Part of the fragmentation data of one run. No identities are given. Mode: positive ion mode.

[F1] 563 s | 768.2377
```text
	158.999|1639
	227.001|10000
	262.311|3540
	263.308|2042
	266.023|2944
	295.001|2732
	363.004|5347
	431.008|4441
	499.000|3420
	567.002|2351
	572.660|1733
	573.663|1615
	745.667|2280
	752.766|2517
	753.752|1663
	764.693|1615
	765.675|1615
	766.658|2257
```

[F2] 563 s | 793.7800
```text
	128.133|265
	130.011|244
	158.989|330
	226.995|334
	255.715|248
	266.018|256
	411.894|273
	746.978|293
	754.934|248
	756.663|8833
	757.032|387
	757.163|10000
	757.663|3745
	758.168|2072
	758.674|753
	759.161|358
	790.696|354
	791.691|342
```

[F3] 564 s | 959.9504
```text
	158.990|2675
	216.017|2675
	226.990|10000
	227.990|2394
	253.155|2722
	266.010|3616
	430.999|3706
	470.004|4600
	555.445|2394
	647.533|2441
	739.242|2628
	793.733|3285
	804.605|2535
	923.785|2628
	956.275|2628
	956.860|3847
	957.822|3332
	957.916|2910
```

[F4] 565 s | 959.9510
```text
	130.020|379
	147.149|284
	158.996|623
	227.004|781
	266.022|487
	270.973|266
	295.002|257
	330.980|275
	363.014|501
	431.011|338
	485.387|334
	588.560|257
	606.028|600
	635.014|275
	756.687|392
	757.693|280
	957.927|275
	959.949|10000
```

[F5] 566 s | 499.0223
```text
	90.999|1087
	130.012|1196
	143.947|1168
	158.999|10000
	173.066|1250
	174.182|1060
	181.006|1467
	184.936|1359
	198.016|1277
	227.002|6904
	228.002|2228
	229.072|1467
	266.013|1141
	267.211|1603
	281.039|1494
	343.251|1359
	463.432|1114
	497.412|1141
```

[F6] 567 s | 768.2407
```text
	159.006|4639
	187.878|1267
	227.015|10000
	266.035|1335
	295.027|2444
	363.027|10000
	422.998|1357
	431.030|4707
	499.031|3303
	499.069|1357
	500.043|1381
	567.042|2578
	703.063|1312
	734.699|1245
	735.739|1245
	764.746|1493
	765.221|1312
	765.793|2421
```

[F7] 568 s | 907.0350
```text
	227.008|10000
	266.031|1399
	270.983|1261
	303.058|1284
	363.017|4106
	431.020|7456
	499.018|4221
	500.029|1399
	538.046|1881
	567.028|2133
	635.031|2866
	637.575|1445
	757.734|1331
	771.044|1858
	902.902|1949
	903.695|1331
	904.332|1582
	904.895|1560
```

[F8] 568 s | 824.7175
```text
	159.011|1670
	227.005|2422
	266.030|2651
	295.012|1420
	363.017|3340
	431.029|1315
	635.018|1461
	702.593|1252
	756.714|6953
	756.999|1378
	757.218|10000
	757.721|3652
	758.221|1545
	769.703|1252
	821.737|1252
	821.795|1670
	822.261|1879
	822.751|1503
```

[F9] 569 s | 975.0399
```text
	111.037|1555
	227.007|8633
	295.003|2440
	363.011|5308
	426.925|1582
	431.016|10000
	470.034|1823
	499.017|3110
	567.024|5039
	572.336|1501
	635.021|3110
	703.042|3379
	771.026|2734
	824.374|1743
	859.712|1689
	870.222|1528
	971.924|4021
	972.934|1930
```

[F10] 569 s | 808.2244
```text
	159.000|4167
	227.006|10000
	266.024|4758
	267.027|2554
	353.164|1586
	363.013|3765
	402.036|2661
	431.018|3682
	470.041|2634
	499.022|2473
	538.030|2957
	688.633|1693
	737.318|1693
	756.725|2769
	795.755|1586
	804.744|2017
	805.734|2795
	805.791|2500
```

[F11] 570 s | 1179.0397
```text
	130.023|1316
	159.002|4106
	227.005|10000
	250.034|1448
	266.020|2421
	267.030|1368
	295.008|2106
	346.969|1316
	363.017|2683
	402.016|1737
	431.018|4026
	438.000|1342
	499.024|2659
	567.005|3289
	635.019|1473
	706.902|1473
	771.044|1710
	908.052|1473
```

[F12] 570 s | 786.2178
```text
	130.021|544
	159.006|825
	227.005|1783
	266.022|812
	363.013|921
	402.040|422
	431.013|384
	448.004|441
	731.606|537
	756.705|10000
	757.208|4744
	757.704|3247
	758.217|594
	763.971|473
	764.063|486
	783.153|435
	784.714|953
	786.217|1515
```

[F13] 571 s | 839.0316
```text
	54.901|706
	98.069|672
	109.896|851
	110.905|616
	158.996|4502
	226.998|10000
	294.997|941
	363.001|3315
	431.005|2991
	700.634|672
	757.164|1243
	757.199|829
	757.705|941
	792.623|784
	807.681|728
	835.235|784
	835.748|1511
	836.726|660
```

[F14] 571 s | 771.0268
```text
	90.995|707
	158.996|4233
	226.998|10000
	250.300|908
	262.303|1536
	263.309|748
	266.015|814
	294.999|1589
	301.289|828
	362.999|2390
	431.007|1295
	432.283|734
	572.674|1028
	632.560|734
	738.268|748
	741.086|814
	749.179|788
	768.707|1121
```

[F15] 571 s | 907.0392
```text
	91.073|953
	130.012|1212
	158.995|5493
	226.997|10000
	227.040|1293
	294.997|1324
	311.354|921
	363.000|3313
	376.039|889
	427.948|1002
	430.999|4556
	447.981|1179
	499.009|1938
	567.025|1487
	611.536|889
	873.283|937
	902.866|1244
	904.300|937
```

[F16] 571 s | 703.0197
```text
	48.900|512
	158.996|1165
	161.003|459
	194.858|468
	226.998|10000
	266.986|618
	294.845|477
	294.996|909
	301.192|556
	363.002|3804
	365.212|583
	431.002|1544
	499.004|1112
	566.994|732
	635.014|565
	658.912|600
	677.948|742
	680.614|565
```

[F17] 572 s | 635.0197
```text
	158.997|4956
	160.011|1100
	226.964|513
	226.997|10000
	227.999|972
	294.994|1111
	311.001|513
	363.003|3291
	376.333|587
	394.166|545
	425.292|566
	431.003|2073
	465.414|534
	499.010|790
	541.134|598
	547.449|737
	632.077|598
	632.570|1004
```

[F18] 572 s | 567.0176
```text
	89.923|869
	90.995|1537
	106.987|824
	143.001|847
	158.997|6323
	159.047|1025
	162.981|913
	226.998|10000
	228.010|869
	228.104|1002
	288.998|757
	295.006|1559
	296.015|1091
	299.350|980
	310.371|891
	335.236|847
	564.440|891
	565.239|779
```

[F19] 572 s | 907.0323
```text
	90.996|901
	130.015|1997
	158.997|4880
	224.863|886
	226.999|10000
	227.044|918
	227.998|1514
	266.012|1675
	295.005|2383
	363.001|3865
	391.993|853
	431.000|4043
	433.005|1208
	439.333|901
	499.004|1272
	595.126|934
	838.995|1063
	905.348|1111
```

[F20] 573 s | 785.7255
```text
	158.998|1294
	227.003|5425
	243.992|1365
	266.017|1170
	363.005|2163
	379.994|1082
	431.002|2252
	466.371|993
	499.002|1560
	532.908|993
	567.012|1064
	639.040|993
	653.219|1011
	716.625|1152
	756.684|10000
	757.186|4592
	757.656|1578
	783.768|1329
```

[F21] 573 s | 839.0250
```text
	158.999|2859
	227.001|10000
	227.959|861
	295.005|1509
	363.006|8047
	431.010|6387
	455.069|670
	499.008|1562
	567.011|1827
	635.003|1807
	703.034|1158
	704.017|744
	757.197|978
	757.703|1360
	784.703|691
	807.697|659
	835.768|839
	836.245|829
```

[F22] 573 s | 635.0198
```text
	158.999|5181
	159.026|1019
	227.000|10000
	228.003|1131
	229.008|643
	267.184|824
	295.002|726
	299.235|629
	327.392|712
	354.927|629
	363.007|1118
	431.002|643
	456.933|656
	546.487|643
	565.320|670
	598.474|726
	610.993|740
	631.568|643
```

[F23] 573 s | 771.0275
```text
	45.924|544
	158.999|4233
	160.010|1068
	195.054|534
	216.965|699
	227.002|10000
	262.318|952
	290.138|612
	295.004|1213
	321.250|573
	363.004|2544
	363.066|583
	363.122|515
	431.001|534
	567.017|641
	573.711|515
	656.523|515
	768.758|573
```

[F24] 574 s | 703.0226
```text
	90.995|899
	157.043|524
	159.000|4634
	190.968|553
	227.001|10000
	228.008|652
	279.214|623
	295.006|771
	343.279|603
	363.001|2124
	365.210|811
	410.390|573
	412.395|514
	614.488|533
	657.074|533
	662.273|514
	684.816|524
	690.719|583
```

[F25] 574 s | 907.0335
```text
	130.018|493
	158.998|1602
	227.002|10000
	228.003|561
	266.014|712
	287.054|698
	291.084|417
	361.060|390
	363.005|2074
	420.968|513
	424.144|411
	431.009|1376
	499.001|582
	499.128|397
	568.033|445
	635.004|520
	830.732|424
	903.851|472
```

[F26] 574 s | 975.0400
```text
	131.022|554
	158.998|3035
	220.219|517
	227.001|10000
	228.007|1753
	229.006|922
	287.055|775
	291.033|572
	295.005|729
	363.005|1559
	380.011|701
	431.006|2712
	499.007|1282
	567.017|1458
	606.098|572
	635.003|1005
	837.595|517
	971.882|554
```

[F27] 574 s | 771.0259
```text
	119.841|432
	159.004|6226
	160.003|671
	161.004|463
	161.093|609
	182.170|455
	227.008|10000
	250.316|417
	321.936|417
	363.013|2198
	364.019|501
	431.016|1520
	485.397|486
	485.477|548
	504.952|417
	567.023|463
	703.618|849
	747.712|494
```

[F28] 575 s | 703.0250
```text
	59.085|460
	91.002|833
	105.975|625
	128.940|469
	159.003|2595
	212.176|495
	227.006|10000
	228.008|582
	252.947|451
	295.015|555
	343.281|477
	344.313|477
	363.012|1841
	415.341|460
	431.025|495
	459.943|477
	565.269|451
	601.515|443
```

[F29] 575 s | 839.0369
```text
	126.168|461
	159.003|3799
	227.007|10000
	228.009|771
	266.035|541
	295.014|966
	299.007|418
	363.013|3230
	364.012|447
	366.989|512
	431.022|2732
	437.309|418
	493.268|411
	567.035|606
	704.040|411
	808.290|469
	813.369|490
	835.274|569
```

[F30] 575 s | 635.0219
```text
	90.999|531
	159.003|6504
	161.015|531
	223.118|627
	225.162|591
	227.007|10000
	228.013|688
	229.015|639
	230.988|941
	245.009|543
	293.945|676
	295.018|844
	333.074|543
	363.020|1761
	562.191|615
	593.093|651
	631.670|699
	633.271|543
```

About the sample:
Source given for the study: LapTop
Mass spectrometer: maXis
Study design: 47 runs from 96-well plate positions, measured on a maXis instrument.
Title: LapTop v2
Repository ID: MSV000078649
